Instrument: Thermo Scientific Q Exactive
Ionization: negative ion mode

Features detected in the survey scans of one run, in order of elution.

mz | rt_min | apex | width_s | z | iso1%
163.076 | 3.01 | 3.2e4 | 5 | - | -
74.024 | 3.01 | 1.7e5 | 13 | - | -
133.014 | 3.01 | 6.0e4 | 19 | - | -
163.061 | 3.01 | 4.1e4 | 9 | - | -
156.030 | 3.01 | 4.0e4 | 9 | - | -
319.094 | 3.02 | 1.6e5 | 14 | - | -
127.077 | 3.02 | 1.2e5 | 13 | - | -
200.020 | 3.02 | 7.2e4 | 6 | - | -
180.981 | 3.02 | 5.8e4 | 8 | - | -
185.045 | 3.02 | 5.1e4 | 15 | - | -
117.010 | 3.02 | 5.0e4 | 3 | - | -
215.129 | 3.02 | 4.7e4 | 14 | - | -
305.124 | 3.02 | 4.4e4 | 6 | - | -
206.049 | 3.02 | 4.2e4 | 5 | - | -
125.036 | 3.02 | 3.9e4 | 51 | - | -
319.140 | 3.02 | 3.6e4 | 16 | - | -
145.070 | 3.03 | 3.7e5 | 3 | - | -
206.010 | 3.03 | 3.1e5 | 12 | - | -
130.135 | 3.03 | 2.8e5 | 3 | - | -
181.017 | 3.03 | 2.8e5 | 7 | - | -
105.019 | 3.03 | 1.7e5 | 10 | - | -
203.092 | 3.03 | 1.4e5 | 18 | - | -
101.057 | 3.03 | 1.0e5 | 3 | - | -
106.041 | 3.03 | 9.5e4 | 4 | - | -
238.088 | 3.03 | 8.4e4 | 8 | - | -
100.004 | 3.03 | 6.6e4 | 43 | - | -
215.104 | 3.03 | 6.5e4 | 10 | - | -
125.097 | 3.03 | 5.4e4 | 59 | - | -
121.072 | 3.03 | 5.0e4 | 31 | - | -
259.130 | 3.03 | 5.0e4 | 16 | - | -
171.030 | 3.03 | 4.2e4 | 5 | - | -
231.098 | 3.04 | 3.6e5 | 8 | 1 | 11
195.033 | 3.04 | 3.1e5 | 8 | - | -
171.066 | 3.04 | 2.8e5 | 12 | - | -
219.087 | 3.04 | 2.2e5 | 8 | - | -
185.022 | 3.04 | 2.1e5 | 8 | - | -
349.080 | 3.04 | 1.9e5 | 8 | - | -
144.030 | 3.04 | 1.8e5 | 13 | - | -
252.055 | 3.04 | 1.8e5 | 9 | - | -
231.087 | 3.04 | 1.8e5 | 18 | - | -
125.004 | 3.04 | 1.7e5 | 8 | - | -
167.002 | 3.04 | 1.6e5 | 9 | - | -
181.014 | 3.04 | 1.4e5 | 6 | - | -
223.064 | 3.04 | 1.3e5 | 11 | - | -
360.071 | 3.04 | 1.3e5 | 8 | - | -
143.035 | 3.04 | 1.2e5 | 16 | - | -
173.093 | 3.04 | 1.0e5 | 7 | - | -
199.038 | 3.04 | 1.0e5 | 8 | - | -
114.020 | 3.04 | 9.7e4 | 43 | - | -
221.067 | 3.04 | 8.2e4 | 7 | - | -
149.045 | 3.04 | 7.9e4 | 10 | - | -
181.029 | 3.04 | 7.6e4 | 10 | - | -
213.077 | 3.04 | 7.5e4 | 39 | - | -
172.025 | 3.04 | 6.1e4 | 9 | - | -
169.050 | 3.04 | 5.7e4 | 51 | - | -
279.094 | 3.04 | 5.4e4 | 6 | - | -
231.081 | 3.04 | 5.4e4 | 5 | - | -
225.044 | 3.04 | 5.2e4 | 3 | - | -
251.018 | 3.04 | 5.1e4 | 3 | - | -
250.039 | 3.04 | 5.0e4 | 5 | - | -
141.039 | 3.04 | 4.8e4 | 6 | - | -
233.067 | 3.04 | 4.8e4 | 10 | - | -
132.030 | 3.04 | 4.7e4 | 10 | - | -
157.014 | 3.04 | 4.5e4 | 6 | - | -
224.803 | 3.04 | 4.4e4 | 19 | - | -
155.035 | 3.04 | 4.2e4 | 12 | - | -
273.098 | 3.04 | 4.2e4 | 16 | - | -
245.066 | 3.04 | 3.9e4 | 5 | - | -
90.019 | 3.04 | 3.8e4 | 26 | - | -
333.043 | 3.04 | 3.4e4 | 6 | - | -
187.061 | 3.05 | 3.8e5 | 10 | 1 | 10
125.007 | 3.05 | 3.2e5 | 9 | - | -
189.077 | 3.05 | 2.8e5 | 10 | - | -
201.077 | 3.05 | 2.3e5 | 15 | - | -
238.039 | 3.05 | 1.8e5 | 9 | - | -
265.083 | 3.05 | 1.7e5 | 8 | - | -
350.109 | 3.05 | 1.7e5 | 7 | - | -
108.029 | 3.05 | 1.6e5 | 12 | - | -
227.937 | 3.05 | 1.5e5 | 6 | - | -
191.020 | 3.05 | 1.4e5 | 27 | - | -
217.072 | 3.05 | 1.3e5 | 9 | - | -
184.958 | 3.05 | 1.3e5 | 9 | - | -
179.056 | 3.05 | 1.3e5 | 8 | - | -
100.040 | 3.05 | 1.1e5 | 11 | - | -
259.073 | 3.05 | 1.1e5 | 14 | - | -
215.056 | 3.05 | 1.1e5 | 7 | - | -
263.113 | 3.05 | 1.1e5 | 6 | - | -
201.040 | 3.05 | 1.0e5 | 6 | - | -
249.098 | 3.05 | 9.0e4 | 8 | - | -
187.025 | 3.05 | 9.0e4 | 7 | - | -
201.113 | 3.05 | 8.9e4 | 17 | - | -
81.953 | 3.05 | 8.5e4 | 9 | - | -
527.134 | 3.05 | 8.4e4 | 6 | - | -
199.061 | 3.05 | 8.4e4 | 10 | - | -
194.997 | 3.05 | 8.2e4 | 9 | - | -
238.091 | 3.05 | 8.0e4 | 6 | - | -
97.029 | 3.05 | 7.5e4 | 68 | - | -
261.098 | 3.05 | 7.4e4 | 10 | - | -
247.082 | 3.05 | 7.1e4 | 14 | - | -
177.040 | 3.05 | 7.0e4 | 26 | - | -
235.082 | 3.05 | 6.7e4 | 6 | - | -
275.113 | 3.05 | 6.4e4 | 29 | - | -
196.073 | 3.05 | 6.3e4 | 11 | - | -
215.067 | 3.05 | 6.0e4 | 7 | - | -
246.005 | 3.05 | 5.8e4 | 12 | - | -
252.018 | 3.05 | 5.7e4 | 8 | - | -
229.071 | 3.05 | 5.6e4 | 11 | - | -
287.034 | 3.05 | 5.4e4 | 6 | - | -
239.023 | 3.05 | 4.9e4 | 7 | - | -
475.190 | 3.05 | 4.9e4 | 2 | - | -
170.046 | 3.05 | 4.3e4 | 4 | - | -
262.003 | 3.05 | 4.2e4 | 5 | - | -
228.088 | 3.05 | 4.0e4 | 3 | - | -
349.038 | 3.05 | 3.9e4 | 5 | - | -
259.082 | 3.05 | 3.9e4 | 3 | - | -
139.040 | 3.05 | 3.5e4 | 25 | - | -
217.035 | 3.05 | 3.5e4 | 6 | - | -
173.082 | 3.06 | 3.7e5 | 12 | - | -
209.012 | 3.06 | 2.8e5 | 9 | - | -
96.960 | 3.06 | 2.7e5 | 9 | - | -
157.050 | 3.06 | 2.0e5 | 17 | - | -
182.009 | 3.06 | 1.5e5 | 9 | - | -
211.028 | 3.06 | 1.4e5 | 7 | - | -
154.966 | 3.06 | 1.4e5 | 7 | - | -
203.056 | 3.06 | 1.3e5 | 13 | - | -
217.108 | 3.06 | 1.1e5 | 21 | - | -
168.981 | 3.06 | 1.0e5 | 8 | - | -
80.965 | 3.06 | 9.9e4 | 9 | - | -
117.010 | 3.06 | 9.1e4 | 3 | - | -
220.028 | 3.06 | 8.9e4 | 7 | - | -
166.996 | 3.06 | 7.2e4 | 5 | - | -
182.046 | 3.06 | 7.2e4 | 6 | - | -
125.061 | 3.06 | 6.8e4 | 23 | - | -
207.956 | 3.06 | 5.9e4 | 7 | - | -
230.103 | 3.06 | 4.5e4 | 12 | - | -
138.056 | 3.06 | 4.2e4 | 19 | - | -
225.023 | 3.06 | 3.9e4 | 2 | - | -
499.051 | 3.06 | 3.5e4 | 5 | - | -
118.005 | 3.06 | 3.4e4 | 5 | - | -
287.113 | 3.06 | 3.4e4 | 9 | - | -
122.976 | 3.07 | 3.8e5 | 13 | - | -
184.025 | 3.07 | 3.6e5 | 7 | - | -
99.006 | 3.07 | 2.0e5 | 20 | - | -
202.072 | 3.07 | 1.8e5 | 10 | - | -
104.035 | 3.07 | 1.1e5 | 9 | - | -
128.082 | 3.07 | 8.2e4 | 3 | - | -
289.129 | 3.07 | 7.9e4 | 49 | - | -
239.060 | 3.07 | 7.4e4 | 86 | - | -
179.035 | 3.07 | 4.5e4 | 14 | - | -
130.998 | 3.07 | 4.4e4 | 8 | - | -
141.092 | 3.07 | 4.1e4 | 79 | - | -
200.986 | 3.07 | 4.0e4 | 7 | - | -
158.009 | 3.08 | 2.2e5 | 8 | - | -
94.030 | 3.08 | 1.7e5 | 11 | - | -
124.991 | 3.08 | 1.4e5 | 9 | - | -
182.997 | 3.08 | 1.2e5 | 10 | - | -
236.975 | 3.08 | 1.0e5 | 10 | - | -
149.061 | 3.08 | 5.7e4 | 103 | - | -
125.024 | 3.08 | 4.4e4 | 6 | - | -
137.987 | 3.08 | 4.0e4 | 5 | - | -
144.075 | 3.08 | 3.9e4 | 11 | - | -
268.049 | 3.08 | 3.8e4 | 6 | - | -
84.022 | 3.08 | 3.7e4 | 11 | - | -
106.981 | 3.09 | 1.7e5 | 10 | - | -
74.024 | 3.09 | 1.2e5 | 8 | - | -
86.025 | 3.09 | 1.1e5 | 12 | - | -
233.155 | 3.09 | 7.9e4 | 184 | - | -
278.070 | 3.09 | 6.1e4 | 7 | - | -
152.035 | 3.09 | 4.7e4 | 107 | - | -
254.034 | 3.10 | 1.9e5 | 8 | - | -
99.045 | 3.10 | 1.7e5 | 25 | - | -
150.023 | 3.10 | 1.2e5 | 9 | - | -
162.049 | 3.10 | 9.0e4 | 12 | - | -
121.972 | 3.10 | 8.4e4 | 9 | - | -
135.895 | 3.10 | 7.4e4 | 8 | - | -
210.008 | 3.10 | 6.4e4 | 7 | - | -
110.025 | 3.10 | 6.0e4 | 54 | - | -
166.018 | 3.10 | 5.6e4 | 9 | - | -
146.054 | 3.10 | 4.9e4 | 20 | - | -
153.056 | 3.10 | 4.2e4 | 55 | - | -
120.979 | 3.10 | 4.1e4 | 6 | - | -
72.009 | 3.10 | 3.8e4 | 34 | - | -
73.020 | 3.10 | 3.8e4 | 7 | - | -
200.950 | 3.10 | 3.5e4 | 3 | - | -
145.070 | 3.11 | 3.1e5 | 3 | - | -
122.033 | 3.11 | 3.0e5 | 185 | - | -
191.056 | 3.11 | 1.5e5 | 10 | - | -
229.108 | 3.11 | 5.4e4 | 28 | - | -
253.217 | 3.11 | 5.1e4 | 54 | - | -
231.124 | 3.11 | 3.8e4 | 15 | - | -
259.057 | 3.11 | 3.6e4 | 11 | - | -
96.977 | 3.11 | 3.5e4 | 27 | - | -
173.045 | 3.12 | 3.0e5 | 16 | - | -
76.970 | 3.12 | 7.7e4 | 23 | - | -
166.996 | 3.12 | 6.9e4 | 7 | - | -
138.971 | 3.13 | 2.4e5 | 21 | - | -
123.963 | 3.13 | 2.4e5 | 6 | - | -
144.958 | 3.13 | 2.3e5 | 6 | - | -
136.892 | 3.13 | 2.3e5 | 12 | - | -
292.011 | 3.13 | 5.3e4 | 12 | - | -
187.107 | 3.13 | 3.4e4 | 30 | - | -
101.061 | 3.14 | 2.2e5 | 78 | - | -
223.028 | 3.14 | 3.8e4 | 89 | - | -
181.135 | 3.15 | 7.5e4 | 107 | - | -
118.023 | 3.15 | 6.8e4 | 17 | - | -
95.980 | 3.15 | 4.9e4 | 32 | - | -
229.992 | 3.15 | 4.4e4 | 9 | - | -
91.030 | 3.15 | 3.2e4 | 6 | - | -
293.176 | 3.16 | 1.5e5 | 126 | - | -
162.056 | 3.16 | 3.1e4 | 8 | - | -
74.033 | 3.16 | 3.1e4 | 38 | - | -
339.200 | 3.17 | 8.3e4 | 37 | - | -
271.228 | 3.17 | 5.1e4 | 63 | - | -
379.197 | 3.17 | 3.5e4 | 41 | - | -
269.139 | 3.17 | 3.5e4 | 44 | - | -
265.148 | 3.17 | 3.1e4 | 27 | - | -
78.959 | 3.17 | 3.1e4 | 7 | - | -
114.936 | 3.18 | 2.2e5 | 60 | - | -
281.248 | 3.18 | 1.1e5 | 110 | - | -
430.390 | 3.18 | 8.2e4 | 51 | - | -
153.030 | 3.18 | 3.3e4 | 16 | - | -
163.076 | 3.18 | 3.3e4 | 72 | - | -
126.056 | 3.19 | 1.9e5 | 178 | - | -
313.165 | 3.19 | 4.0e4 | 30 | - | -
294.179 | 3.19 | 3.4e4 | 39 | - | -
327.181 | 3.19 | 3.4e4 | 46 | - | -
315.181 | 3.19 | 3.3e4 | 40 | - | -
87.045 | 3.20 | 2.2e5 | 51 | - | -
82.030 | 3.20 | 1.5e5 | 70 | - | -
156.001 | 3.20 | 1.5e5 | 69 | - | -
226.012 | 3.20 | 8.5e4 | 27 | - | -
136.991 | 3.20 | 8.4e4 | 75 | - | -
82.041 | 3.20 | 8.3e4 | 136 | - | -
156.005 | 3.20 | 6.1e4 | 84 | - | -
157.006 | 3.20 | 3.8e4 | 61 | - | -
245.139 | 3.20 | 3.3e4 | 20 | - | -
109.030 | 3.20 | 3.2e4 | 43 | - | -
226.075 | 3.21 | 1.7e5 | 24 | - | -
295.264 | 3.21 | 3.5e4 | 66 | - | -
393.213 | 3.21 | 3.4e4 | 21 | - | -
260.122 | 3.21 | 3.3e4 | 23 | - | -
229.144 | 3.21 | 3.2e4 | 27 | - | -
185.155 | 3.22 | 6.2e4 | 98 | - | -
119.947 | 3.22 | 3.9e4 | 17 | - | -
183.963 | 3.22 | 3.5e4 | 30 | - | -
132.092 | 3.23 | 2.4e5 | 35 | - | -
156.998 | 3.23 | 1.0e5 | 61 | - | -
301.217 | 3.23 | 9.1e4 | 50 | - | -
206.942 | 3.23 | 4.8e4 | 111 | - | -
131.139 | 3.23 | 4.6e4 | 12 | - | -
83.001 | 3.23 | 4.6e4 | 12 | - | -
132.038 | 3.23 | 4.5e4 | 18 | - | -
177.092 | 3.24 | 4.8e4 | 55 | - | -
83.050 | 3.24 | 3.7e4 | 5 | - | -
144.111 | 3.25 | 3.2e4 | 67 | - | -
142.998 | 3.26 | 9.3e4 | 30 | - | -
196.011 | 3.26 | 5.6e4 | 30 | - | -
78.919 | 3.26 | 4.4e4 | 74 | - | -
172.106 | 3.26 | 3.2e4 | 74 | - | -
256.236 | 3.27 | 2.7e5 | 110 | - | -
326.187 | 3.27 | 8.3e4 | 47 | - | -
269.212 | 3.27 | 7.1e4 | 116 | - | -
188.046 | 3.27 | 3.8e4 | 21 | - | -
92.928 | 3.27 | 3.7e4 | 11 | - | -
269.248 | 3.27 | 3.6e4 | 78 | - | -
157.123 | 3.28 | 3.7e5 | 104 | 1 | 11
297.153 | 3.28 | 2.8e5 | 50 | - | -
131.084 | 3.28 | 2.0e5 | 37 | - | -
131.071 | 3.28 | 1.8e5 | 74 | - | -
180.033 | 3.28 | 6.4e4 | 36 | - | -
257.139 | 3.28 | 5.5e4 | 66 | - | -
221.155 | 3.28 | 3.1e4 | 36 | - | -
283.164 | 3.29 | 4.2e4 | 17 | - | -
130.957 | 3.29 | 3.1e4 | 23 | - | -
312.172 | 3.30 | 1.2e5 | 38 | - | -
297.243 | 3.30 | 8.6e4 | 76 | - | -
242.078 | 3.30 | 5.7e4 | 21 | - | -
83.050 | 3.30 | 3.7e4 | 4 | - | -
402.359 | 3.31 | 4.9e4 | 43 | - | -
321.155 | 3.31 | 3.7e4 | 38 | - | -
170.082 | 3.31 | 3.2e4 | 25 | - | -
115.077 | 3.32 | 2.7e5 | 98 | - | -
284.267 | 3.32 | 1.9e5 | 100 | - | -
299.201 | 3.32 | 8.7e4 | 39 | - | -
213.094 | 3.32 | 6.0e4 | 30 | - | -
294.093 | 3.32 | 3.1e4 | 29 | - | -
213.150 | 3.33 | 7.5e4 | 121 | - | -
298.156 | 3.34 | 4.6e4 | 49 | - | -
236.096 | 3.34 | 4.4e4 | 34 | - | -
129.075 | 3.34 | 3.4e4 | 32 | - | -
199.170 | 3.35 | 2.6e5 | 87 | - | -
171.139 | 3.35 | 2.1e5 | 108 | - | -
259.073 | 3.35 | 4.4e4 | 20 | - | -
120.987 | 3.35 | 3.3e4 | 5 | - | -
241.217 | 3.36 | 5.5e4 | 83 | - | -
519.347 | 3.36 | 3.3e4 | 63 | - | -
287.150 | 3.36 | 3.1e4 | 47 | - | -
141.070 | 3.37 | 1.4e5 | 20 | - | -
155.064 | 3.37 | 3.2e4 | 55 | - | -
194.906 | 3.39 | 1.4e5 | 36 | - | -
239.087 | 3.39 | 1.0e5 | 21 | - | -
161.936 | 3.39 | 6.5e4 | 38 | - | -
205.160 | 3.39 | 6.2e4 | 63 | - | -
255.197 | 3.39 | 3.5e4 | 68 | - | -
375.202 | 3.39 | 3.4e4 | 53 | - | -
130.072 | 3.40 | 5.4e4 | 11 | - | -
213.186 | 3.40 | 5.2e4 | 76 | - | -
140.994 | 3.40 | 3.1e4 | 31 | - | -
117.929 | 3.41 | 7.9e4 | 42 | - | -
140.964 | 3.42 | 1.4e5 | 6 | - | -
112.052 | 3.42 | 3.2e4 | 43 | - | -
238.095 | 3.43 | 2.1e5 | 25 | - | -
129.092 | 3.43 | 1.3e5 | 93 | - | -
384.088 | 3.43 | 6.9e4 | 25 | - | -
362.106 | 3.43 | 5.4e4 | 22 | - | -
80.917 | 3.43 | 4.7e4 | 67 | - | -
124.052 | 3.44 | 1.2e5 | 4 | - | -
131.139 | 3.44 | 3.3e4 | 20 | - | -
319.094 | 3.45 | 5.4e4 | 24 | - | -
322.069 | 3.45 | 3.4e4 | 20 | - | -
181.009 | 3.45 | 3.3e4 | 25 | - | -
123.963 | 3.46 | 1.2e5 | 2 | - | -
164.984 | 3.46 | 6.4e4 | 88 | - | -
143.991 | 3.46 | 3.3e4 | 30 | - | -
227.202 | 3.48 | 9.9e4 | 85 | - | -
124.052 | 3.49 | 1.4e5 | 3 | - | -
141.071 | 3.49 | 1.4e5 | 7 | - | -
277.084 | 3.49 | 3.8e4 | 33 | - | -
130.039 | 3.50 | 8.4e4 | 4 | - | -
295.040 | 3.50 | 4.0e4 | 21 | - | -
158.941 | 3.50 | 3.7e4 | 24 | - | -
150.039 | 3.51 | 1.3e5 | 27 | - | -
124.052 | 3.52 | 1.2e5 | 2 | - | -
230.047 | 3.52 | 9.6e4 | 28 | - | -
83.050 | 3.52 | 3.7e4 | 9 | - | -
250.145 | 3.53 | 3.3e4 | 80 | - | -
159.939 | 3.54 | 1.8e5 | 40 | - | -
252.074 | 3.54 | 5.4e4 | 50 | - | -
143.108 | 3.56 | 2.9e5 | 101 | - | -
158.939 | 3.56 | 2.6e5 | 73 | - | -
124.051 | 3.56 | 1.8e5 | 2 | - | -
142.925 | 3.57 | 5.5e4 | 33 | - | -
79.957 | 3.58 | 3.1e5 | 6 | - | -
146.046 | 3.60 | 7.5e4 | 18 | - | -
83.050 | 3.60 | 3.3e4 | 3 | - | -
79.957 | 3.61 | 3.5e5 | 2 | - | -
163.988 | 3.62 | 3.5e4 | 75 | - | -
130.135 | 3.63 | 3.8e5 | 7 | - | -
130.041 | 3.63 | 3.0e5 | 4 | - | -
115.921 | 3.63 | 4.9e4 | 47 | - | -
164.058 | 3.64 | 1.1e5 | 20 | - | -
282.084 | 3.65 | 3.6e4 | 26 | - | -
273.053 | 3.66 | 3.5e4 | 32 | - | -
165.034 | 3.67 | 1.3e5 | 34 | - | -
121.073 | 3.68 | 3.5e4 | 7 | - | -
156.060 | 3.68 | 3.1e4 | 36 | - | -
102.056 | 3.70 | 5.9e4 | 79 | - | -
142.998 | 3.70 | 4.5e4 | 4 | - | -
83.050 | 3.70 | 4.1e4 | 7 | - | -
130.135 | 3.71 | 3.1e5 | 11 | - | -
105.046 | 3.72 | 3.7e4 | 74 | - | -
83.001 | 3.73 | 6.0e4 | 10 | - | -
124.052 | 3.74 | 1.9e5 | 5 | - | -
141.071 | 3.74 | 1.5e5 | 5 | - | -
182.921 | 3.74 | 4.0e4 | 10 | - | -
151.061 | 3.74 | 3.9e4 | 41 | - | -
186.104 | 3.77 | 2.4e5 | 180 | - | -
130.041 | 3.78 | 1.0e5 | 5 | - | -
310.996 | 3.78 | 5.3e4 | 36 | - | -
121.072 | 3.78 | 4.1e4 | 42 | - | -
141.070 | 3.79 | 1.8e5 | 5 | - | -
337.044 | 3.80 | 5.2e4 | 7 | - | -
241.156 | 3.80 | 3.5e4 | 72 | - | -
182.921 | 3.80 | 3.4e4 | 4 | - | -
211.134 | 3.82 | 4.8e4 | 104 | - | -
163.040 | 3.83 | 8.2e4 | 49 | - | -
401.946 | 3.83 | 4.0e4 | 8 | - | -
103.004 | 3.84 | 2.4e5 | 55 | - | -
121.031 | 3.84 | 2.0e5 | 156 | - | -
106.981 | 3.84 | 1.6e5 | 14 | - | -
81.953 | 3.84 | 9.9e4 | 13 | - | -
418.000 | 3.84 | 9.4e4 | 22 | - | -
499.051 | 3.84 | 7.5e4 | 6 | - | -
243.010 | 3.84 | 6.3e4 | 180 | - | -
543.015 | 3.84 | 6.1e4 | 10 | - | -
187.003 | 3.84 | 3.9e4 | 16 | - | -
376.085 | 3.84 | 3.5e4 | 11 | - | -
624.066 | 3.84 | 3.2e4 | 4 | - | -
120.017 | 3.84 | 3.2e4 | 4 | - | -
150.023 | 3.85 | 2.0e5 | 11 | - | -
125.004 | 3.85 | 1.8e5 | 14 | - | -
111.947 | 3.85 | 4.0e4 | 19 | - | -
120.987 | 3.85 | 3.7e4 | 7 | - | -
286.978 | 3.85 | 3.5e4 | 21 | - | -
646.047 | 3.85 | 3.4e4 | 6 | - | -
176.093 | 3.86 | 3.0e5 | 31 | - | -
119.050 | 3.86 | 8.9e4 | 33 | - | -
521.033 | 3.86 | 8.9e4 | 8 | - | -
137.987 | 3.86 | 5.8e4 | 14 | - | -
341.979 | 3.86 | 4.3e4 | 11 | - | -
